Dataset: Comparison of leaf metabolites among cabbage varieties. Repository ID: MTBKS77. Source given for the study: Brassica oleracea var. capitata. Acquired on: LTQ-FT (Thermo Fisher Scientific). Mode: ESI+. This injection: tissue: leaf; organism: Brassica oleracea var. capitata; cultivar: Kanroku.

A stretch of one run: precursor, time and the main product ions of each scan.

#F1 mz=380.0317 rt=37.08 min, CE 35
311.9197   999

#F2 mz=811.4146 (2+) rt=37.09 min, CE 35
736.5768   999; 680.0676   447; 737.4772   172; 1164.5718   149; 666.0443   128; 788.5342   120
787.8515   109; 1165.5554   91; 680.9708   89; 1065.4907   77; 793.2441   74; 723.0631   61
722.3950   54; 1221.6204   52; 1066.4556   42; 727.6414   39; 802.0342   38; 1222.5391   38
994.4113   33

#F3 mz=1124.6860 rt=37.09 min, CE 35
1066.6252   999; 1065.6405   742; 1106.6208   237; 1105.6177   177; 995.5961   76; 994.5638   62
1096.6573   42; 1038.6733   35

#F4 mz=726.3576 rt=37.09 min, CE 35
613.4051   999; 627.3496   332; 708.3852   166; 703.1193   143; 628.4650   132; 608.3277   107
444.2040   100; 614.3903   95; 707.3612   92; 685.1743   90; 349.2827   82; 609.2922   79
385.4088   54; 595.5492   54; 626.5635   52; 609.9230   49; 417.9011   49; 680.1002   47
433.2010   44; 534.2757   42; 429.3085   41; 596.6898   37; 577.7676   36; 564.2822   35
446.3839   34; 334.2779   33; 663.0939   31; 371.1976   31

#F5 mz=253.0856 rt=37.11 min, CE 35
151.1163   999; 238.1447   172; 197.1111   162; 225.0739   133; 129.1258   125; 239.2075   79
152.0306   40; 102.9765   33

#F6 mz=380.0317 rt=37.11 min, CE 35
311.8940   999

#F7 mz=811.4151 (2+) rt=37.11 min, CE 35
736.6489   999; 680.1370   461; 737.4664   230; 788.6022   137; 1165.5413   135; 1164.5208   122
666.0860   112; 723.0662   105; 787.8667   99; 680.9013   95; 1065.5876   72; 793.1091   69
1222.6631   65; 793.9474   63; 722.3547   55; 1221.5942   50; 1066.5558   47; 727.7086   41
801.7814   39; 308.1785   37; 1166.5845   35; 728.5001   32

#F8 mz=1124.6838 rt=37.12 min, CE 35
1065.6382   999; 1066.6346   928; 1105.6936   232; 1106.6002   228; 994.5845   76; 995.5994   74
1096.7344   43; 1037.5635   36; 1038.7406   36; 1095.5571   32

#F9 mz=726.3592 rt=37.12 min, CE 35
613.4171   999; 627.5161   282; 708.2357   232; 628.4708   214; 707.3867   183; 596.3271   133
716.8716   116; 614.5860   114; 626.8084   83; 417.0863   81; 331.4049   79; 685.5440   78
609.1546   73; 474.3898   63; 584.9348   62; 649.2386   58; 608.2213   50; 592.4923   45
528.1025   39; 487.1661   36; 631.3245   34; 609.9627   33; 679.4056   32

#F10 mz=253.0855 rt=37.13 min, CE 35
151.0813   999; 238.0932   99; 129.0454   72; 239.1106   59; 225.0777   52; 197.0475   50
185.2100   33

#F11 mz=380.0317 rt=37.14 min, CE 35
311.9161   999

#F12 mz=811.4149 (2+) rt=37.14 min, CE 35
737.0652   999; 736.3214   717; 680.5266   428; 679.8044   371; 788.1414   267; 1164.5464   230
1165.5367   202; 666.0607   181; 722.7149   115; 727.9396   108; 1065.5349   103; 788.9957   95
793.2504   89; 801.7916   85; 794.0713   83; 1222.5511   82; 1066.5038   77; 1221.5366   77
723.4961   67; 1166.6235   51; 994.4238   47; 666.9305   35; 308.3205   31

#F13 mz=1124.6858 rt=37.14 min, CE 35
1065.7161   999; 1066.6232   919; 1106.6650   231; 1105.7158   217; 994.5686   81; 995.6051   71
1038.6946   40; 1095.6710   36; 1037.6865   33; 1096.7555   31

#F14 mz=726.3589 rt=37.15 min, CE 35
613.3719   999; 707.9029   339; 627.2599   311; 564.4619   302; 685.2248   243; 628.6573   192
596.3583   172; 609.4158   169; 614.5290   145; 371.3679   133; 585.6183   88; 689.4802   87
645.3559   85; 337.8565   76; 611.5974   72; 293.1111   71; 315.1738   67; 232.2295   65
563.3671   61; 316.0321   60; 386.1171   54; 606.1135   52; 553.4617   52; 693.3842   51
679.7106   50; 497.5843   50; 451.0148   50; 514.1202   47

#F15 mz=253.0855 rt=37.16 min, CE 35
151.0524   999; 225.2536   161; 129.1601   110; 238.2108   103; 197.1898   56; 207.1512   40
239.0047   31

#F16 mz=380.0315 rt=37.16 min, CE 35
312.0943   999; 311.4669   92

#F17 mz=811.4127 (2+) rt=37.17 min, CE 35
736.6146   999; 680.1269   524; 737.4730   229; 788.2029   173; 1164.5496   157; 722.7305   147
666.1450   135; 1165.6151   115; 680.9274   93; 1221.6553   77; 793.8980   70; 793.2581   70
801.9396   62; 1065.6086   59; 1066.5846   50; 723.5891   48; 789.0722   47; 1166.5923   42
1222.7954   41; 667.0496   39; 727.6689   34; 995.5856   30

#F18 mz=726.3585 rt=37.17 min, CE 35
613.3685   999; 627.3633   391; 609.3469   227; 708.3325   214; 707.3182   163; 564.3497   137
614.3213   136; 628.4438   122; 608.1349   96; 596.5942   79; 563.2422   72; 584.4847   50
595.8361   46; 388.7722   41; 703.7716   41; 702.2551   40; 500.4128   39; 676.3699   35
316.3451   34; 333.3409   33; 435.2703   33; 631.2924   30

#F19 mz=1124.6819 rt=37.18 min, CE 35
1066.6420   999; 1065.6080   806; 1106.6334   251; 1105.6331   178; 995.6697   65; 994.5596   62
1038.6213   34; 1095.6119   32

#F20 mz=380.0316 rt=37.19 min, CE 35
311.9344   999

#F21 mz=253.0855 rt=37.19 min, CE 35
151.1480   999; 225.2440   115; 238.2305   74; 239.1624   63; 167.1475   62; 105.0229   43
181.1082   38; 226.1450   31

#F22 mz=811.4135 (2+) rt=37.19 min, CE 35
736.6138   999; 680.0840   495; 737.4638   193; 1164.5308   162; 788.5015   119; 680.9438   116
723.1551   109; 1165.5463   109; 793.6290   95; 787.8309   87; 666.4523   86; 722.3930   70
665.8501   65; 1065.4741   61; 1221.5649   61; 802.1702   58; 728.0795   53; 1222.5994   46
994.4633   42; 1066.4681   41; 1166.7280   35

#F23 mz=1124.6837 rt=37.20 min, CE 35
1066.6498   999; 1065.6915   786; 1106.6565   274; 1105.7227   178; 995.6901   64; 994.5973   56
1096.7805   40; 1038.6936   31

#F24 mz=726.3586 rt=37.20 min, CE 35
613.3890   999; 627.2835   294; 708.5969   270; 609.4235   223; 596.3494   175; 614.3582   159
707.0295   132; 628.3177   92; 584.3638   87; 685.4767   83; 564.2269   83; 707.9104   78
694.3192   71; 275.2065   58; 608.6105   57; 372.2182   57; 565.7276   43; 591.0539   42
673.3047   42; 333.1107   40; 703.2067   35; 446.2064   34; 429.3654   32; 523.3300   32
403.9337   31

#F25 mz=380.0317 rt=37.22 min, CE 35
311.9686   999

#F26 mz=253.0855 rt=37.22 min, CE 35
151.1016   999; 238.1410   224; 129.0815   193; 238.9530   159; 225.2053   155; 152.0818   67
197.1700   64; 166.1792   42; 226.0475   39; 251.1626   34; 103.1401   32

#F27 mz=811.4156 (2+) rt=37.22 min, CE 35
737.0051   999; 736.3517   797; 679.8765   457; 680.5341   421; 1164.5477   246; 788.1133   211
1165.6060   193; 666.0732   180; 722.6761   169; 1065.5414   103; 793.5438   100; 1221.5980   97
801.7722   91; 788.8511   82; 794.2300   76; 1222.6155   72; 723.4809   62; 727.7108   60
994.4985   51; 1066.5615   49; 667.0016   46; 792.9260   42; 1166.6937   41; 995.4603   34
308.2057   34; 737.9891   33; 728.4284   31; 1223.6846   31

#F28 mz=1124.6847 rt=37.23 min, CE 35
1065.6765   999; 1066.6422   966; 1106.6523   256; 1105.7059   255; 994.5989   68; 995.6392   64
1038.6672   45; 1096.7644   38; 1037.6125   37; 1095.6184   34

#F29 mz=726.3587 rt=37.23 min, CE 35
627.4058   999; 613.4185   931; 707.4439   528; 609.3544   238; 614.6262   232; 628.6495   206
708.2485   200; 596.5539   146; 608.5937   133; 564.0872   125; 417.6989   101; 515.8506   98
408.8143   98; 334.2289   92; 636.4446   90; 469.0598   83; 679.9190   70; 469.7411   69
315.1226   60; 681.2367   60; 585.2653   54; 685.3100   53; 672.7596   52; 650.1098   49
698.0610   49; 399.2346   47; 587.5594   47; 667.2722   43

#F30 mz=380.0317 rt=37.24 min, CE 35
311.9852   999

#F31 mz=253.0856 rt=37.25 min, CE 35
151.0960   999; 238.2407   183; 225.0806   81; 197.0490   68; 129.0702   50; 102.9824   36
237.2413   30

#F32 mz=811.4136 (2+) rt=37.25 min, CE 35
736.6065   999; 680.4877   292; 679.8124   223; 788.1596   195; 737.4920   139; 1164.5095   135
666.0876   116; 1165.6150   86; 722.4819   72; 1065.5200   70; 801.9424   60; 793.2011   59
1221.5991   59; 723.0975   52; 1066.5056   47; 1222.5502   45; 727.6450   35; 1166.5940   34
994.5716   34; 794.0122   34

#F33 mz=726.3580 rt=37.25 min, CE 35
613.2984   999; 627.5206   428; 707.5668   384; 628.4885   321; 614.2645   305; 477.2869   136
689.3965   135; 295.2734   127; 694.3714   119; 692.9897   117; 580.3044   108; 625.3901   93
578.9459   90; 349.3109   84; 564.5307   84; 619.0452   77; 557.7706   72; 601.3568   66
609.3647   64; 439.6759   64; 709.3001   63; 381.2867   61; 353.1037   59; 476.5811   55
705.2233   51; 708.4305   50; 608.1865   49; 278.9024   45

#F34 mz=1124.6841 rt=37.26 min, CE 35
1066.6169   999; 1065.6471   986; 1106.6481   257; 1105.6917   244; 994.5747   77; 995.6326   75
1037.7207   44; 1038.6166   42; 1096.6385   38; 1095.6635   33

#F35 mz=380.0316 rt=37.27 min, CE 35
311.9395   999

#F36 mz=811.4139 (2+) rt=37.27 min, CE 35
736.6209   999; 680.0974   527; 737.4587   216; 788.1045   178; 1164.4980   148; 1165.5872   117
680.9813   105; 723.0647   90; 666.4842   87; 1065.5015   85; 665.8109   65; 793.1735   65
801.7695   65; 1221.6600   63; 722.4417   60; 727.7437   54; 1222.7925   53; 794.0352   48
1066.4669   45; 994.3948   42; 788.9128   40; 1166.5935   36

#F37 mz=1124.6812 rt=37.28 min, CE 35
1065.6516   999; 1066.6428   916; 1105.6746   234; 1106.6377   218; 994.5784   84; 995.6458   62
1095.6245   40; 1038.6492   38; 1096.7020   34

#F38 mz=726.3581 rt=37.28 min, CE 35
613.3708   999; 627.2703   526; 707.6085   498; 596.3063   268; 628.4039   266; 614.3448   196
501.5798   171; 315.2040   131; 487.3674   114; 608.1702   113; 250.1715   82; 596.9627   77
679.0714   74; 273.0413   73; 637.5242   70; 419.2437   65; 592.4310   60; 609.4233   58
594.7480   57; 577.2457   55; 564.4573   55; 671.2808   54; 205.1708   53; 611.7300   52
562.8519   51; 333.1568   49; 444.5042   46; 584.8798   42

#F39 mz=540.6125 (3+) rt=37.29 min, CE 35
522.3844   999; 485.4418   717; 737.0220   668; 523.3325   637; 480.4173   473; 314.4384   444
257.2856   381; 265.1539   360; 364.9420   358; 355.2739   350; 680.3464   317; 505.4492   308
308.2835   285; 246.9928   280; 335.4681   277; 357.0210   264; 257.9886   249; 428.3974   243
210.0687   241; 431.4412   225; 250.8898   203; 573.2166   199; 467.3947   187; 262.2700   154
303.2763   147; 346.2506   132; 479.0275   132; 192.1757   131

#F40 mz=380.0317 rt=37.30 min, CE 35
311.9250   999

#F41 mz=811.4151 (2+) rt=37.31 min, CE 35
736.6147   999; 680.0600   453; 737.4832   208; 788.0671   167; 1164.5002   167; 722.6894   143
1165.5247   95; 681.0101   88; 665.7990   74; 1065.4897   65; 801.8691   63; 793.2101   61
666.3997   60; 1221.4801   59; 727.9793   58; 788.8669   52; 1066.6133   50; 1222.5540   49
994.4196   44; 995.4661   32

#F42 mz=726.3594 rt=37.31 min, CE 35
613.4633   999; 708.3975   336; 627.4796   294; 596.4478   279; 707.4667   207; 608.4693   185
628.5075   174; 609.5078   166; 564.1476   110; 686.1342   69; 398.9570   68; 696.2281   66
257.2998   53; 694.3013   52; 317.3369   48; 614.3851   48; 553.3146   41; 328.3918   39
586.4643   38; 685.0574   36; 692.7363   35; 577.4293   35; 353.3444   34; 273.2515   32
354.2656   31; 543.8101   30

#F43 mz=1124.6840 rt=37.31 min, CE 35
1066.6661   999; 1065.7035   639; 1106.6904   269; 1105.7192   150; 995.6904   79; 994.6287   48
1096.6875   41; 1038.7622   34

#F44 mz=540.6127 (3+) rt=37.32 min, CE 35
736.4136   999; 531.7255   695; 522.2524   510; 472.1484   459; 523.5453   316; 494.5170   243
227.3359   232; 292.3050   194; 239.1571   144; 327.3357   136; 401.9005   127; 335.7137   122
314.8193   120; 281.2356   86; 226.1447   86; 467.3592   73; 263.4018   58; 480.1043   37

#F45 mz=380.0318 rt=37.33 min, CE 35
311.9727   999

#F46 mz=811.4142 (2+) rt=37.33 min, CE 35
737.0280   999; 680.1238   661; 736.3456   657; 788.2203   272; 1164.5161   223; 722.6330   174
1165.5878   156; 666.0835   137; 793.6829   109; 681.0690   85; 1221.5243   85; 1065.5210   77
1222.5857   70; 727.8314   63; 789.1686   60; 666.8996   51; 1066.4930   47; 723.4444   46
994.4196   46; 737.9528   45; 1166.6074   43; 792.7327   39; 801.7479   36; 794.7471   35
456.1287   34; 308.2149   32

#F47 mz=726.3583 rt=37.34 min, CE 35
613.3749   999; 627.3962   304; 614.5917   180; 609.4163   141; 708.5534   106; 608.3863   103
707.4033   98; 596.4628   91; 689.3574   87; 628.1948   77; 607.2678   71; 468.3501   55
487.5890   52; 515.1887   51; 465.6508   46; 595.7324   40; 383.9852   40; 654.0582   37
587.1970   36; 594.1836   35; 554.3572   35; 685.6336   32

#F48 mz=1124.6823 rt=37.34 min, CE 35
1066.6578   999; 1065.6761   912; 1106.6458   258; 1105.6678   202; 995.6302   77; 994.6602   73
1038.6714   41; 1096.7281   34

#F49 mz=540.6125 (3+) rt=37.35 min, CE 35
433.8721   999; 523.3489   565; 466.5594   521; 498.0876   440; 521.6703   365; 626.4088   353
736.2568   345; 327.3040   345; 363.3727   270; 219.0612   234; 427.0298   219; 420.3616   183
408.0707   164; 504.5185   163; 367.4246   144; 283.6251   131; 270.2968   116; 455.2808   106
511.0759   86; 418.0797   77; 474.3951   72; 512.2368   72; 328.1622   67

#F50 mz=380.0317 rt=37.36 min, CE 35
311.9201   999

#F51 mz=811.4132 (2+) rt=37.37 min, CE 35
736.7178   999; 680.5790   310; 679.9352   264; 788.2134   201; 737.5380   179; 1165.5430   134
1164.6085   125; 722.7281   99; 666.5945   88; 794.0571   73; 801.8729   65; 1221.6373   62
788.8710   60; 793.1512   60; 1222.6792   59; 665.8405   49; 723.5550   43; 1166.5753   38
1066.3989   37; 1065.4408   36; 994.4311   36
